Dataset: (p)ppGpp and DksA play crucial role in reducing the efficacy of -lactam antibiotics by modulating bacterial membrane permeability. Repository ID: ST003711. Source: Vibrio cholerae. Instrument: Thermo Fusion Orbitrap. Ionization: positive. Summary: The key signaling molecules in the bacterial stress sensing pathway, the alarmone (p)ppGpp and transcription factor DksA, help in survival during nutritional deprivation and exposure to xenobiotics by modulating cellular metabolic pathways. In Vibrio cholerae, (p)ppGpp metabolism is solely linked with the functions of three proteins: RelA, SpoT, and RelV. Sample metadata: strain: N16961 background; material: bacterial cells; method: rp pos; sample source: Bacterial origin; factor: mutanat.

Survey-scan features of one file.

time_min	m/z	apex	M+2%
0.16	142.1672	5.0e3	-
0.16	173.0809	4.3e3	-
0.16	129.0660	3.9e3	-
0.16	181.0853	2.9e3	-
0.19	235.1905	3.3e3	-
0.22	129.0547	5.7e3	-
0.22	255.1956	4.6e3	-
0.22	201.1122	4.1e3	-
0.22	219.2109	3.6e3	-
0.25	90.0632	4.0e3	-
0.28	136.0758	3.5e3	-
0.31	161.9696	3.6e3	-
0.31	306.2429	3.3e3	-
0.31	142.1308	3.3e3	-
0.34	109.0761	6.2e3	-
0.34	215.2007	5.2e3	-
0.34	172.1414	4.6e3	-
0.34	163.0390	3.9e3	-
0.34	96.0890	3.5e3	-
0.37	223.1604	7.4e3	-
0.37	373.0807	6.5e3	-
0.37	131.0340	4.5e3	-
0.37	229.1799	3.3e3	-
0.40	394.3472	5.1e3	-
0.40	310.3107	3.6e3	-
0.40	187.1693	3.0e3	-
0.43	105.9349	4.3e3	-
0.43	113.9638	4.2e3	-
0.43	112.0839	3.2e3	-
0.49	151.0754	1.3e4	-
0.49	167.1067	9.0e3	-
0.49	375.1015	4.2e3	-
0.49	258.2509	3.9e3	-
0.49	107.9506	3.3e3	-
0.49	265.2163	3.2e3	-
0.52	166.9862	2.3e4	-
0.52	237.1851	4.1e3	-
0.57	157.0835	1.7e4	-
0.60	441.2977	3.4e4	-
0.60	185.1149	2.9e4	-
0.60	225.1826	2.8e4	-
0.60	193.1197	1.8e4	-
0.66	305.0010	2.6e4	-
0.69	90.0551	3.0e4	-
0.72	194.1023	1.7e4	-
0.72	104.0707	1.6e4	-
0.72	277.2487	1.1e4	-
0.75	206.0659	2.2e4	-
0.75	589.0445	9.4e3	-
0.75	374.1033	7.0e3	-
0.78	207.0976	2.5e4	-
0.78	404.0256	1.4e4	-
0.78	244.0792	1.3e4	-
0.78	631.0743	9.6e3	-
0.78	706.0654	9.5e3	-
0.78	113.0234	9.1e3	-
0.78	193.1223	5.7e3	-
0.78	239.2370	4.8e3	-
0.81	127.0391	3.5e4	-
0.81	345.0645	3.4e4	-
0.81	261.0370	3.0e4	-
0.81	204.0866	2.8e4	-
0.81	70.0653	2.8e4	-
0.81	145.0496	2.8e4	-
0.81	344.2656	2.5e4	-
0.81	144.0656	2.5e4	-
0.81	293.0980	2.3e4	-
0.81	85.0285	2.0e4	-
0.81	176.0917	2.0e4	-
0.81	429.0889	2.0e4	-
0.81	97.0285	1.9e4	-
0.81	405.0095	1.8e4	-
0.81	765.2061	1.5e4	-
0.81	119.0168	1.1e4	-
0.81	191.1026	7.0e3	-
0.81	206.1023	6.6e3	-
0.81	119.0704	5.2e3	-
0.81	299.1264	5.1e3	-
0.81	187.0002	4.8e3	-
0.81	169.0860	4.7e3	-
0.84	291.1187	3.5e4	-
0.84	245.1132	3.4e4	-
0.84	346.0411	3.3e4	-
0.84	427.0764	2.6e4	-
0.84	276.1191	2.3e4	-
0.84	343.1234	2.0e4	-
0.84	851.2641	1.5e4	-
0.84	576.0740	1.3e4	-
0.84	72.0809	1.3e4	-
0.84	684.2557	1.2e4	-
0.84	292.1028	9.7e3	-
0.84	642.0822	7.5e3	-
0.84	526.9537	7.0e3	-
0.84	369.3517	6.7e3	-
0.84	115.0390	6.6e3	-
0.87	604.0431	1.4e4	-
0.87	369.0071	9.3e3	-
0.87	73.0286	5.6e3	-
0.87	84.0809	5.3e3	-
0.87	159.1016	5.0e3	-
0.90	450.0187	1.4e4	-
0.90	237.0793	1.1e4	-
0.90	171.1016	6.9e3	-
0.90	199.1329	4.6e3	-
0.93	322.9928	1.9e4	-
0.93	218.9812	1.7e4	-
0.93	125.0386	1.6e4	-
0.93	178.9927	1.5e4	-
0.93	130.9652	1.0e4	-
0.93	215.0163	5.9e3	-
0.96	167.0914	1.3e4	-
0.96	362.9853	1.2e4	-
0.96	431.0682	5.6e3	-
0.96	235.2462	4.4e3	-
0.99	141.0909	1.1e4	-
0.99	378.1144	6.1e3	-
0.99	617.1970	3.7e3	-
1.02	341.0034	1.6e4	-
1.02	192.1053	8.4e3	-
1.02	320.0142	8.0e3	-
1.02	116.1071	5.5e3	-
1.02	237.1850	4.1e3	-
1.02	375.1013	3.9e3	-
1.05	245.1132	2.8e4	-
1.05	256.9599	2.2e4	-
1.05	233.1570	2.2e4	-
1.05	180.9842	2.1e4	-
1.05	225.0100	1.9e4	-
1.05	672.1065	1.3e4	-
1.05	165.0067	1.0e4	-
1.05	209.9644	1.0e4	-
1.05	223.9437	8.3e3	-
1.05	181.0129	7.4e3	-
1.05	158.0812	7.0e3	-
1.05	129.0543	6.7e3	-
1.05	226.1590	5.1e3	-
1.05	175.1482	3.2e3	-
1.08	165.0910	3.5e4	-
1.08	80.0208	3.4e4	-
1.08	178.9460	2.0e4	-
1.08	194.9902	1.6e4	-
1.08	392.0344	1.3e4	-
1.08	295.2304	7.1e3	-
1.08	468.0294	5.5e3	-
1.08	174.1277	5.1e3	-
1.11	196.1002	1.7e4	-
1.11	129.1023	6.8e3	-
1.11	404.1271	5.8e3	-
1.11	227.1642	3.4e3	-
1.14	130.0863	1.1e4	-
1.14	317.2122	6.2e3	-
1.14	245.0769	5.9e3	-
1.17	190.0126	3.4e4	-
1.17	499.1200	3.0e4	-
1.17	189.1234	2.6e4	-
1.17	148.0969	2.5e4	-
1.17	217.1296	1.8e4	-
1.17	696.1176	1.6e4	-
1.17	137.0458	1.5e4	-
1.17	153.0538	1.4e4	-
1.17	130.9652	1.3e4	-
1.17	259.0925	1.1e4	-
1.17	146.0925	1.1e4	-
1.17	244.0929	9.6e3	-
1.17	266.0871	6.8e3	-
1.17	718.0998	5.5e3	-
1.17	267.0589	4.9e3	-
1.20	711.1285	2.8e4	-
1.20	365.0624	8.8e3	-
1.20	727.1232	8.1e3	-
1.20	183.1015	7.9e3	-
1.20	733.1109	6.8e3	-
1.20	192.1595	6.3e3	-
1.20	446.9874	6.1e3	-
1.20	128.0707	5.0e3	-
1.20	464.1306	4.1e3	-
1.22	441.1109	2.1e4	-
1.22	240.1078	1.6e4	-
1.22	205.0707	1.2e4	-
1.22	187.0601	1.0e4	-
1.22	211.0690	8.6e3	-
1.22	320.1453	8.1e3	-
1.22	468.0196	7.2e3	-
1.22	418.0340	6.7e3	-
1.22	223.1603	5.3e3	-
1.22	70.0653	4.4e3	-
1.22	449.1218	4.4e3	-
1.22	405.1245	4.1e3	-
1.25	349.0675	2.7e4	-
1.25	320.3160	2.2e4	-
1.25	261.0371	2.0e4	-
1.25	696.1365	1.1e4	-
1.25	271.0901	1.0e4	-
1.25	221.0591	1.0e4	-
1.25	717.1161	9.2e3	-
1.25	432.0230	8.2e3	-
1.25	193.0287	7.6e3	-
1.25	412.0418	5.5e3	-
1.25	332.2796	4.8e3	-
1.25	437.9666	4.5e3	-
